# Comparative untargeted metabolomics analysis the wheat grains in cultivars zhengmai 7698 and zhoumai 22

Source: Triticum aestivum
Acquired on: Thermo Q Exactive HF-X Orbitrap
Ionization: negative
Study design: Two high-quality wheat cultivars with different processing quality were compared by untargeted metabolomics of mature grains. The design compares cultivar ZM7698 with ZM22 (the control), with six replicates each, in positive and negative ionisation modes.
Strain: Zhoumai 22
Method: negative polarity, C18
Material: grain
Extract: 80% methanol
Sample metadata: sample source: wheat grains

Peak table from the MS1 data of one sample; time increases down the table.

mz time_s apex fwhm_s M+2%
141.0184 256 1.6e6 3 -
182.0453 257 6.6e6 23 -
138.0551 257 2.1e6 21 -
132.8669 257 4.2e6 3 -
137.0235 257 2.9e6 3 -
141.0184 260 1.6e6 3 -
158.9778 262 2.5e6 186 -
132.8669 262 4.5e6 9 -
162.9817 262 1.4e6 31 -
141.0184 263 1.6e6 4 -
141.0184 267 1.6e6 2 -
198.9360 267 5.1e6 177 -
132.8669 269 3.8e6 12 -
141.0184 270 1.5e6 5 -
146.9603 271 1.7e6 150 -
164.9266 271 1.5e6 115 -
235.9261 271 3.5e6 160 -
180.9727 273 4.0e6 174 -
141.0184 273 1.5e6 11 -
347.0986 276 2.1e6 6 -
344.0989 276 1.5e6 5 -
411.0606 276 3.7e6 5 -
334.0771 277 2.5e6 5 -
215.0559 278 1.4e6 7 -
645.1894 279 3.7e6 5 -
205.0350 279 2.1e6 8 -
157.0109 279 1.8e6 38 -
315.0725 279 1.3e6 24 -
137.0235 279 3.7e6 22 -
325.1076 280 2.2e6 5 -
142.0500 281 6.5e6 8 -
241.0354 281 2.9e6 5 -
257.0780 281 2.4e6 6 -
207.0772 281 2.2e6 5 -
153.0549 281 1.5e6 7 -
263.0175 281 1.4e6 5 -
144.0657 281 5.3e6 8 -
641.1939 281 2.0e6 5 -
153.0186 281 1.7e6 140 -
147.0654 282 3.9e6 8 -
345.0499 282 3.1e6 5 -
164.0345 283 1.3e6 12 -
144.0445 284 8.9e6 5 -
309.1201 284 5.6e6 8 -
350.0883 284 4.3e6 5 -
306.0985 284 1.3e6 4 -
204.0873 284 5.8e6 6 -
153.0186 284 1.6e6 4 -
855.2391 284 1.5e6 5 -
141.0183 284 1.3e6 2 -
283.0685 285 5.7e6 5 -
459.1723 285 4.1e6 8 -
833.2583 285 3.4e6 4 11
723.1684 285 2.3e6 3 -
128.9586 285 2.2e6 177 -
777.1399 285 1.7e6 4 -
724.1172 285 1.6e6 5 -
333.0809 285 1.4e6 11 -
1251.4038 285 8.9e6 4 25
739.1926 285 8.9e6 5 8
647.1805 285 8.8e6 4 7
761.1741 285 8.6e6 5 9
265.0930 285 7.2e6 12 -
709.1527 285 4.8e6 4 13
683.1576 285 4.6e6 5 32
1273.3856 285 3.7e6 4 23
679.1182 285 3.0e6 4 12
715.2296 285 2.9e6 4 -
301.0930 285 2.5e6 6 -
891.2995 285 2.4e6 4 -
755.1584 285 2.3e6 5 -
624.9116 285 2.1e6 5 -
151.0252 285 1.8e6 5 -
829.1622 285 1.6e6 5 -
331.0672 286 9.1e6 5 -
267.0735 286 5.2e6 5 -
404.0657 286 1.9e6 5 -
688.1950 286 1.6e6 4 -
715.1680 287 2.0e6 6 -
387.1299 287 1.7e6 7 -
493.1209 287 1.3e6 4 -
417.1404 287 4.3e6 5 -
531.1339 287 3.1e6 5 -
499.1228 287 2.4e6 5 26
405.1404 287 2.1e6 7 -
1281.4144 287 1.8e6 4 -
131.0339 288 6.0e6 8 -
509.1513 288 5.9e6 6 8
144.9909 288 3.6e6 39 -
115.0389 288 3.1e6 9 -
223.0645 288 1.8e6 13 -
691.1863 288 4.4e6 5 -
791.1859 288 1.8e6 4 -
232.0824 288 1.5e6 6 -
332.1465 288 1.5e6 7 -
141.0183 288 1.4e6 4 -
345.0939 289 7.0e6 5 -
493.1565 289 4.6e6 6 -
413.1667 289 4.2e6 9 -
137.0234 289 3.8e6 17 -
377.1093 289 3.3e6 5 -
385.1170 289 2.2e6 7 -
359.1098 289 2.1e6 5 -
449.1424 289 1.5e6 6 60
677.1906 289 1.4e6 5 -
173.0448 290 4.1e6 8 -
299.0772 290 1.3e6 5 -
173.0812 290 2.9e6 7 -
170.0452 291 1.6e6 12 -
485.1879 291 5.9e6 5 -
397.1354 291 5.8e6 5 -
439.1824 291 4.7e6 5 -
440.0814 292 5.7e6 5 -
249.0616 292 2.0e6 5 -
296.0998 292 1.6e6 4 -
316.1039 292 1.4e6 5 -
323.1350 293 8.6e6 5 -
277.0599 294 4.5e6 5 34
355.0763 294 1.8e6 7 -
331.1151 294 1.3e6 7 -
341.0912 294 9.7e6 5 -
363.0913 294 9.3e6 5 -
175.0606 294 4.6e6 10 -
225.0404 294 2.1e6 5 -
317.0859 294 1.8e6 5 -
431.0786 294 1.4e6 5 -
411.0605 294 1.4e6 5 -
222.0770 295 1.8e6 7 -
122.0236 295 1.7e6 16 -
160.9760 295 1.4e6 12 -
343.1037 295 1.8e6 7 -
335.1352 296 3.9e6 5 -
117.0546 296 2.3e6 10 -
242.9435 296 2.3e6 25 -
165.0550 297 3.4e6 5 -
139.0027 297 1.3e6 3 -
225.0880 297 3.0e6 5 -
367.1249 298 6.0e6 5 -
282.9899 298 3.8e6 5 -
327.1122 298 2.5e6 5 -
352.0890 298 2.2e6 5 -
245.1144 298 1.8e6 5 -
331.1038 298 4.6e6 5 -
212.0562 298 2.1e6 14 -
491.1413 299 3.9e6 8 -
395.0655 299 3.3e6 5 -
769.2415 299 3.0e6 8 -
294.0300 299 3.0e6 10 -
147.0443 299 1.6e6 10 -
351.1307 299 1.4e6 14 -
300.1104 301 7.9e6 5 -
343.1160 301 7.3e6 5 -
329.0882 301 3.7e6 5 -
521.1516 301 2.7e6 9 -
494.1419 301 2.5e6 5 -
389.1219 301 2.2e6 5 -
365.0980 301 2.1e6 5 -
322.0926 301 1.6e6 5 -
419.1684 301 1.6e6 4 -
326.1248 301 1.3e6 7 -
385.0827 302 6.1e6 4 -
441.1617 302 2.9e6 5 -
357.0897 302 2.0e6 5 -
407.0648 302 1.7e6 5 -
219.0774 302 1.4e6 4 -
382.1008 303 5.5e6 4 -
448.1440 303 5.2e6 4 -
196.0611 303 3.9e6 5 -
629.1708 303 2.2e6 5 -
479.1775 303 1.4e6 5 -
146.0814 304 8.8e6 7 -
666.1902 304 8.0e6 7 6
472.1457 304 4.7e6 4 -
459.1967 304 4.0e6 4 -
523.2930 304 3.5e6 5 -
354.0784 304 3.1e6 5 -
403.1251 304 3.1e6 6 -
276.0622 304 2.4e6 7 -
240.0852 304 2.1e6 6 -
302.0561 304 1.8e6 5 -
169.0086 304 1.7e6 5 -
437.2145 304 1.5e6 4 -
109.0284 304 1.4e6 8 -
308.0728 304 1.4e6 7 -
153.0186 304 5.9e6 8 -
359.0658 304 5.0e6 7 -
398.1093 304 1.9e6 5 -
335.0775 304 1.5e6 13 -
675.1761 304 1.4e6 8 -
184.0610 305 4.8e6 7 -
366.1057 305 4.5e6 5 -
299.0808 305 1.4e6 8 -
681.2266 306 1.5e6 5 -
169.0500 306 1.3e6 14 -
381.1408 306 8.5e6 7 -
197.0452 306 3.6e6 9 -
150.0314 306 1.6e6 5 -
449.1287 306 1.4e6 7 -
144.0446 307 8.7e6 7 -
274.0335 307 4.4e6 6 -
